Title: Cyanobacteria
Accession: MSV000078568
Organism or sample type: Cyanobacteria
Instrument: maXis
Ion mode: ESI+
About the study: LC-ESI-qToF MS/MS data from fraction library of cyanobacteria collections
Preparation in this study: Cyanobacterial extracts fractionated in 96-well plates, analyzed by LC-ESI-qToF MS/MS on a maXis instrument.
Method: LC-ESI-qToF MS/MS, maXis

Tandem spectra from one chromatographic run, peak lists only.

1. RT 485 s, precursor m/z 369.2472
strong (>30%): 95.0835 101.0930 117.0676 119.0833 127.0082 137.0576 168.0303 175.0684 203.9961 219.0401 276.1628 349.2734 363.1603 367.2272

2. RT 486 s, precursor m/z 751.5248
strong (>30%): 387.2499
medium (5-30%): 178.0962 207.0992 215.1384 219.0985 259.1306 260.1357 369.2404 370.2438 388.2545 389.2504
weak (<5%): 218.1286 385.2343 403.2492

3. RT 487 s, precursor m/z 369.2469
strong (>30%): 114.0616 145.0945 178.1578 194.1181 197.0519 205.0779 271.1157 285.2259 315.1591 326.1393 339.0131 342.8682 367.2265 367.2759

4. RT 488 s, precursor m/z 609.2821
strong (>30%): 468.2024 475.2118 477.2224 477.2605 485.2345 503.2394 504.2448 515.2399 531.2399 532.2429 550.2556 559.2289 591.2610 592.2629

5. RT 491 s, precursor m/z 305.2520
strong (>30%): 135.1151 161.0977 167.1078 193.1211 221.1533 245.2234 287.2390
medium (5-30%): 97.0969 133.0998 161.1300 211.1560 235.1666 266.1214 288.2406

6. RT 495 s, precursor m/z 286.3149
strong (>30%): 105.1001 150.1337 152.1548 157.1171 168.1506 184.9017 192.1874 212.0798 220.9315 243.2015 261.1450 268.2982 276.1463 284.2917

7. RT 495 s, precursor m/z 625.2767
strong (>30%): 451.2136 466.2265 503.2361 521.2544 523.2292 524.2473 536.2463 537.2507 538.2545 548.2545 557.3045 561.2539 565.2382 566.2598

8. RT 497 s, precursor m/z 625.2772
strong (>30%): 449.2623 452.2177 466.2393 492.2207 503.2475 521.2532 537.2435 538.2564 539.2648 565.2480 580.2630 607.2519 623.2834
medium (5-30%): 347.0822

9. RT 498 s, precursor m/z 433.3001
strong (>30%): 165.0866 226.9478 290.1645 295.1150 307.1718 321.1656 332.1983 333.2053 340.2086 348.6747 349.1712 416.2906 430.4143 431.2075

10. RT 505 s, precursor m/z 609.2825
strong (>30%): 241.0432 459.2177 476.2200 477.2191 503.2280 531.2336 549.2437 550.2520 559.2374 591.2615 592.2609 607.2502
medium (5-30%): 501.2463 515.2449

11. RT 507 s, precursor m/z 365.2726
strong (>30%): 149.0923 222.1559 263.1612
medium (5-30%): 111.0378 179.0779 183.1169 223.1629 241.1110 262.1555 299.1999 324.1076 342.1208 347.2555 351.1316

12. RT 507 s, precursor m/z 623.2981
strong (>30%): 476.2113 477.2300 503.2468 504.2448 505.2325 515.2387 518.2330 521.2440 532.2377 549.2462 550.2524 551.2651 552.2700 559.2313

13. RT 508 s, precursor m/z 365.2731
strong (>30%): 263.1607
medium (5-30%): 149.0940 193.1209 222.1577 237.1440 251.1598 264.1685 317.2542 347.2562 363.2498
weak (<5%): 226.9543 261.2216 265.1657 299.1920

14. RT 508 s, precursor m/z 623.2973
strong (>30%): 460.2257 476.2159 477.2282 485.2308 486.2403 500.2290 515.2459 521.2471 531.2315 538.2545 550.2495 559.2377 605.2748 606.2779

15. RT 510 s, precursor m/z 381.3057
strong (>30%): 317.2460 363.2900
medium (5-30%): 109.0626 133.0992 147.1175 165.1239 177.1265 209.1852 289.2510 307.2583 318.2504 335.2562 336.2665 364.2924

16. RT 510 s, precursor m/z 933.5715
strong (>30%): 403.2807 404.2867 553.2537
medium (5-30%): 167.1438 245.1111 309.1177 343.1110 390.2504 402.2346 405.2795 459.2574 554.2553 569.3068 751.4749

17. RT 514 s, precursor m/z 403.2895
strong (>30%): 97.0282 185.0830 265.2811 279.2339 322.9729 401.2086 401.2672
medium (5-30%): 166.0161 196.0556 198.0476 259.0999 329.2519 401.1697

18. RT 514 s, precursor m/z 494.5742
strong (>30%): 168.9240 219.0399 229.0341 254.8947 257.0983 260.8618 288.9245 290.9278 347.2489 348.2603 395.2480 425.1123 449.2195 490.1239

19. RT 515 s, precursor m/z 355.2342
strong (>30%): 131.1005 139.0078 147.1128 155.0308 159.0162 258.9174 259.0872 279.2007 295.2791 303.6970 313.2850 334.7025 345.2529 353.2983

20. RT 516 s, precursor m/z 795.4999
strong (>30%): 203.1130 235.0247 409.6535 439.3921 455.2996 497.3044 539.2415 560.2776 568.4432 664.4805 681.4930 791.6219 792.6150 793.5181

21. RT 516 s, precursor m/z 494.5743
strong (>30%): 109.0689 121.0613 123.0623 182.9286 194.9342 229.0703 288.9182 334.2402 431.2034 449.2254 460.3460 467.3759 480.7400 491.2960

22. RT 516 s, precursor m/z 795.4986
strong (>30%): 221.1541 268.1056 278.8981 284.9501 407.3123 414.0196 467.2339 497.3034 539.2466 614.8020 656.4549 663.5007 791.6129 793.5292

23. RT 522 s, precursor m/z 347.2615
strong (>30%): 129.9660 139.1137 143.0735 158.9638 171.0861 181.1191 183.1174 221.8774 225.1654 261.2193 267.2140 276.9377 299.8804 345.2498

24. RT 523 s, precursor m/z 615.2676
strong (>30%): 539.2416
medium (5-30%): 135.0682 277.1763 278.1414 287.1859 313.2720 340.9292 420.2235 431.9154 453.3617 534.2508 539.3625 540.2442 583.2346

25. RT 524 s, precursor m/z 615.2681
strong (>30%): 510.2046 539.2397 615.2593
medium (5-30%): 108.0507 111.0421 160.0142 199.0910 259.2026 272.1685 313.2608 539.1166 540.2418 584.2346 613.2585

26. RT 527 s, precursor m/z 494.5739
strong (>30%): 288.9182 331.2124 344.1332 373.2809 384.6601 398.3008 428.1381 430.1419 441.8441 449.2468 458.3070 474.2295 492.5521 492.8775

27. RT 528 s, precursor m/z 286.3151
strong (>30%): 131.1029 220.9429 251.2065 263.0978 267.2853 268.3093 284.2956 284.3303

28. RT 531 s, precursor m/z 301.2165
strong (>30%): 239.2371 257.2486 258.2498 276.2577
medium (5-30%): 110.1087 135.1166 173.1513 231.8653 255.1428 257.1815 265.8878 275.2573 281.1764 295.1904

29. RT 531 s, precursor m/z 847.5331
strong (>30%): 184.0751 295.1954 341.1271 369.1536 373.1939 494.5566 497.3075 498.3083 551.4253 569.3283 625.3600 626.3500 801.4718 802.4734

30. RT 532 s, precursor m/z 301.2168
strong (>30%): 240.2383 257.2481 258.2499 259.2523
medium (5-30%): 90.0611 119.0964 124.1201 163.1490 173.1540 239.2330 280.1763 281.2467 299.1982 299.3187

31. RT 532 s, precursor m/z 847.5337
strong (>30%): 184.0722 295.1919 313.2090 315.1108 331.2134 369.1479 497.3124 498.3141 551.4381 569.3335 625.3583 665.3885 801.4766 845.5029

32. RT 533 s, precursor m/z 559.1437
strong (>30%): 301.2114
medium (5-30%): 302.2137 343.2481 394.7304
weak (<5%): 315.1704 322.6695 334.1823 335.1873 342.2359 374.7016 395.6562 424.2762 497.3333 556.4003

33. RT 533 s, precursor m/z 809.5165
strong (>30%): 224.1507 313.2101 313.2718 314.2749 367.2282 446.6814 497.3051 553.2598 554.2713 647.4702 648.4429 789.5319 805.5170 807.6074

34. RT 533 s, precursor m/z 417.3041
strong (>30%): 149.0237 219.0783 240.1232 245.1518 273.1512 305.2459 329.2123 331.2102 348.2549 355.1976 367.7030 387.2571 389.3036 415.2778

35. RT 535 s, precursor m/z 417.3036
strong (>30%): 177.0993 195.1232 237.2176 295.1886 302.2247 313.1975 317.1266 331.2124 350.8932 356.2374 375.7190 376.2245 391.1988 415.2826

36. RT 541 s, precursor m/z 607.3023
strong (>30%): 447.2124 460.2319 533.2515 534.2591 535.2700 536.2672
medium (5-30%): 184.9559 276.1463 447.2538 462.2365 484.2859 505.2238 506.2423 561.2677

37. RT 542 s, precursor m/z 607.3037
strong (>30%): 533.2534 534.2581 535.2684
medium (5-30%): 447.2188 448.2234 460.2251 461.2294 462.2368 505.2221 506.2317 507.2737 519.2399 536.2725 561.2820

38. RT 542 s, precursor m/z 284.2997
strong (>30%): 102.0920 111.0840 113.0583 115.0713 125.0953 136.1276 139.1087 157.1219 191.1842 209.1884 245.1081 247.2407 252.1345 265.2501

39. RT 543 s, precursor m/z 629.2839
strong (>30%): 539.2382 540.2412
medium (5-30%): 163.9784 277.0694 313.2870 328.2376 341.1670 373.2689 467.2980 542.2491 544.8383 583.2252 587.2783 610.4761

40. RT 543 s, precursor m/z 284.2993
strong (>30%): 95.0853 107.0907 111.0839 115.0733 121.1028 123.1152 141.1583 143.1016 177.1615 185.1490 211.2108 230.1497 247.2433 282.2766

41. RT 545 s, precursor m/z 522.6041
strong (>30%): 158.9660 184.8908 270.3188 293.0092 314.2832 337.1355 359.2451 367.4206 394.6706 480.9931 505.3317 513.2955 520.3630 520.5787

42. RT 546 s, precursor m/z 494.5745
strong (>30%): 115.0437 168.0331 185.0888 220.9356 226.9528 242.2838 286.1143 288.9164 311.2497 331.6731 339.2040 372.7126 426.1315 438.7297

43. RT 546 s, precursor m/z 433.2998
strong (>30%): 98.9771 226.9475 228.9562 261.7471 349.2107 361.1837 372.2171 386.2003 389.2375 392.1566 416.8276 430.8075 431.2744 431.3075

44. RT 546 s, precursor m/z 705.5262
strong (>30%): 109.0982 158.9642 204.1443 226.9474 303.1774 421.2808 430.9216 508.4021 527.2742 569.3367 659.0901 659.4207 703.3170 703.3938

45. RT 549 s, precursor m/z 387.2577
strong (>30%): 180.0728 205.0837 219.1006 248.0978 385.2945
medium (5-30%): 137.0552 152.0783 156.0385 201.0813 252.8943 260.1068 276.1559 360.6799 384.4608

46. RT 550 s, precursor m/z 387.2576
strong (>30%): 111.1072 127.1069 180.0729 219.0975 224.0585 274.2610 279.1377 286.3228 294.2816 307.2104 319.2214 323.0448 367.3416 385.2266

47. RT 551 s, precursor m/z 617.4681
strong (>30%): 154.1599 156.1407 190.0934 193.0990 226.9577 259.1291 263.1591 301.1463 302.1107 387.2489 439.7763 455.8139 542.0184 614.3782

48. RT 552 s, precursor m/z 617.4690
strong (>30%): 95.0836 107.0477 139.1065 163.1642 175.0054 242.9197 263.1334 295.0811 413.2349 419.0408 423.3461 430.9270 550.3260 615.4030

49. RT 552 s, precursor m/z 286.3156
strong (>30%): 131.9818 156.9675 227.8822 244.2585 266.2549 269.3033 276.1729 284.2946
medium (5-30%): 144.1013

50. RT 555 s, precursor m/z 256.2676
strong (>30%): 123.0844 144.1370 156.9350 157.9714 158.9711 193.1930 195.1121 220.2169 223.1358 236.9449 237.0092 238.2593 240.2652 254.1581

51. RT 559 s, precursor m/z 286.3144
strong (>30%): 123.0780 128.1075 202.0934 220.9323 227.1381 240.9168 252.1349 261.9016 284.2913 284.3279

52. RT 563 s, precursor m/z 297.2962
strong (>30%): 256.2635
medium (5-30%): 95.0505 137.0948 155.8298 196.8618 226.9544 226.9784 227.9600 255.0567 257.2636
weak (<5%): 158.9635 179.1739 243.2110 259.2698

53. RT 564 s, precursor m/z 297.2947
strong (>30%): 256.2637
medium (5-30%): 107.0848 113.1452 121.1053 152.0494 158.9611 199.9966 230.0265 251.2035 252.8741 257.2665 258.2512 258.3193 281.2334

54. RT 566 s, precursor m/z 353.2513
strong (>30%): 137.1368 168.0045 176.0652 218.9959 262.8652 268.9994 285.0176 288.9173 309.2579 332.3073 335.1177 351.1953 351.2811

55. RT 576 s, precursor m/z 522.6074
strong (>30%): 184.8907 208.1817 225.0842 251.1872 270.3172 288.9282 313.1726 339.8377 369.1010 371.2377 377.2789 432.7461 448.1841 520.5784

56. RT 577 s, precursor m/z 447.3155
strong (>30%): 175.0367 212.0274 242.9255 327.2650 333.8144 380.8595 444.3538 445.2778 445.3193

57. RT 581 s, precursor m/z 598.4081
strong (>30%): 145.0609 158.9636 174.1270 203.0507 217.1062 283.2595 294.9409 306.1404 461.2648 480.3913 551.8816 595.8378 595.9155 596.4210

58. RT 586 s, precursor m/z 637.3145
strong (>30%): 226.9482 362.9284 430.9121 473.2326 504.2369 546.2507 549.2861 559.2703 560.2736 587.2612 619.2900 620.2840 621.2920
medium (5-30%): 545.2435

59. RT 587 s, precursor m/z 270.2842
strong (>30%): 160.1375 183.9502 213.9008 215.1427 225.1052 238.2732 245.0551

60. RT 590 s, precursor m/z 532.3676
strong (>30%): 158.9635 205.0350 210.1162 251.1306 276.1528 320.1963 395.2244 417.7295 430.9088 465.2227 465.3344 466.2296 522.2581 529.5576

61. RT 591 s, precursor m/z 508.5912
strong (>30%): 133.0792 207.0998 215.1107 256.2918 279.1643 327.1321 358.2200 371.1714 373.2042 402.2272 403.2896 468.9868 505.7348 506.5624

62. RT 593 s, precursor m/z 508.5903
strong (>30%): 150.0923 253.2104 255.2827 256.9645 301.8098 305.9941 349.1954 361.2210 368.2186 373.2119 374.2276 490.8384 500.3468 506.2195

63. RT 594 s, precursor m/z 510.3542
strong (>30%): 508.5804
medium (5-30%): 120.9146 208.0985 271.2858 330.2469 349.1987 373.7115 409.2384 451.8150 463.3226 507.8015 508.7196
weak (<5%): 158.9658 207.0977

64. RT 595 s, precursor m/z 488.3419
strong (>30%): 177.1175 226.9631 229.1452 282.8938 288.9177 353.2191 407.3356 425.3291 463.8019 477.3239 485.3450 485.3865 486.4933 486.7976

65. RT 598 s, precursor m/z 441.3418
strong (>30%): 441.3359
medium (5-30%): 135.1097 165.1277 241.0836 306.8792 308.8838 308.9083 329.2343 357.2490 396.3097 402.3112 432.2542 438.2918 439.3412

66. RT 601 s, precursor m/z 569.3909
strong (>30%): 158.9611 226.9499 294.9398 362.9235
medium (5-30%): 150.0900 184.8912 229.0075 319.2217 341.3151 345.1389 430.9118 525.2516 549.5516 556.3941

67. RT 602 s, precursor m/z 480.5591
strong (>30%): 154.0608 185.1344 244.9398 254.2849 256.2946 267.1060 287.1346 291.9810 441.2963 444.2866 444.8028 472.3370 477.3191 478.3218

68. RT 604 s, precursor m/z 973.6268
strong (>30%): 152.0539 226.9504 258.0658 297.1661 347.0924 362.9226 363.0853 463.1373 535.1689 577.1908 702.8665 731.3848 745.3757 838.8394

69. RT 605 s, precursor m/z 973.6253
strong (>30%): 226.9485 319.2706 347.0919 362.9272 363.0878 430.9096 464.1470 477.1525 505.1999 547.2360 633.2800 647.2760 660.3612 838.8412

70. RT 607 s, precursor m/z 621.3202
strong (>30%): 459.2187 561.2831 562.2909
medium (5-30%): 220.9318 460.2243 505.2227 518.2679 533.2581 534.2516 547.2684 563.2873 589.2887 592.2852 594.2772

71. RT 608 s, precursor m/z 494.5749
strong (>30%): 226.9484 271.3118 362.9222 492.5453
medium (5-30%): 242.7918 270.3155 295.1897 302.0062 306.1850 344.9269 361.7841 448.7737 463.3007 492.8280

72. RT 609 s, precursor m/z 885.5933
strong (>30%): 413.2650 494.5648 495.2978 496.3013
medium (5-30%): 414.2699 495.5703 496.5672 497.3109 536.3199
weak (<5%): 333.9958 410.4749 454.2971 537.3306 598.4385

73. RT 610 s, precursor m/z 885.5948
strong (>30%): 413.2647 494.5650 495.2979 495.5671 496.3013
medium (5-30%): 414.2673 496.5723 497.3063 497.3451 536.3226
weak (<5%): 189.0168 465.2186 626.8130 807.7615

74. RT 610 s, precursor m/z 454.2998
strong (>30%): 413.2640 414.2637 452.4811
medium (5-30%): 162.1386 171.0052 189.0110 228.2247 252.8754 415.2607 416.3883 431.2863 433.7118 451.3688 452.3771

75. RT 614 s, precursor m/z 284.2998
strong (>30%): 65.9845 99.1017 133.9714 212.2274 225.1470 266.2822 281.8239
medium (5-30%): 107.9824 140.1081 140.9953 216.8655 222.1467 228.8593 247.2377

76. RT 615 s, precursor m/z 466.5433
strong (>30%): 101.1029 157.0795 242.2872 268.8491 270.3130 294.9405 348.2695 419.9940 423.3227 425.1573 441.3376 451.2229 451.7346

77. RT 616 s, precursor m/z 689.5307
strong (>30%): 106.9940 145.0631 158.9648 182.8827 200.9543 226.9543 231.1140 265.9622 417.2656 420.8860 552.3672 561.3095 686.4493 687.4633

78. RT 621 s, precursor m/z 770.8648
strong (>30%): 226.9499
medium (5-30%): 90.9718 99.0839 245.1581 259.1257 362.9225 413.2687 430.9121 462.8219 498.9023 566.8921 607.3779 702.8624 767.5276

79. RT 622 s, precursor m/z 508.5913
strong (>30%): 158.9607 226.1302 285.2856 301.1316 306.8957 367.7519 374.8737 421.2343 438.7656 441.8816 483.3171 494.5658 505.5410 506.3348

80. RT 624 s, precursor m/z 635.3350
strong (>30%): 226.9504 561.2891 562.2905 563.2999
medium (5-30%): 158.9624 362.9242 430.9112 461.2301 506.2589 519.2294 536.2699 561.3508 564.3056 608.2924

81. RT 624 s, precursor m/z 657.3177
strong (>30%): 158.9661 184.8878 190.1286 224.8750 226.9449 320.8655 337.9284 402.8092 436.1930 488.3139 534.2650 540.2623 585.2845 586.2798

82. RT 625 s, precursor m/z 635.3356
strong (>30%): 226.9508 362.9253 430.9151 561.2855 562.2864 563.2971
medium (5-30%): 158.9644 459.2102 460.2254 462.2312 473.2335 475.2359 566.8879 569.3896

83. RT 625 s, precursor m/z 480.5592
strong (>30%): 226.9517 228.2789 241.1207 284.8126 396.1115 413.2725 433.3514 441.3471 456.8471 477.3600 478.2475 478.5435 478.7264

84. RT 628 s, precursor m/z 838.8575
strong (>30%): 226.9508
medium (5-30%): 294.9361 295.8848 298.9293 362.9289 396.1667 430.9160 498.9022 501.9327 566.8906 567.8947 634.8864 702.8604 837.3343

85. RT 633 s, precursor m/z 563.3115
strong (>30%): 158.9571 226.9503 362.9252 430.9155 435.2549 461.2322 507.2809 535.2720 536.2674 536.3106 537.2990 560.3868
medium (5-30%): 326.8577 532.3574

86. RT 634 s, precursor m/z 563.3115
strong (>30%): 158.9653 226.9497 294.9381 362.9261 430.9110 433.1931 435.2538 436.2584 447.2171 535.2899 536.2745
medium (5-30%): 434.2399 449.2186 508.2778

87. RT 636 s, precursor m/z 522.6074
strong (>30%): 520.5779
medium (5-30%): 184.8879 226.9548 252.8860 270.3120 271.3196 301.2188 311.2634 320.8689 338.8189 388.8465 489.3140 506.5722 520.4180

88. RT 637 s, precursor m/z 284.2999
strong (>30%): 155.1103 190.1071 196.9793 217.0886

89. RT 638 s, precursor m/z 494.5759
strong (>30%): 226.9515 242.2800 270.3129 362.9232 447.7799 492.5507
medium (5-30%): 127.0754 158.9622 256.3011 271.3339 308.8974 325.3668 471.8043 492.8465

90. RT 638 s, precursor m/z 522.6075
strong (>30%): 111.1176 182.8936 184.8871 237.1989 252.8805 270.3162 271.3220 283.2258 305.1763 388.8621 464.5195 481.8359 520.5792
medium (5-30%): 321.8687

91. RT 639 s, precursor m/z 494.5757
strong (>30%): 133.0860 158.9646 200.9657 226.9515 242.2862 270.3099 271.3208 274.7951 298.9190 359.1622 446.8076 489.8007 492.4181 492.5502
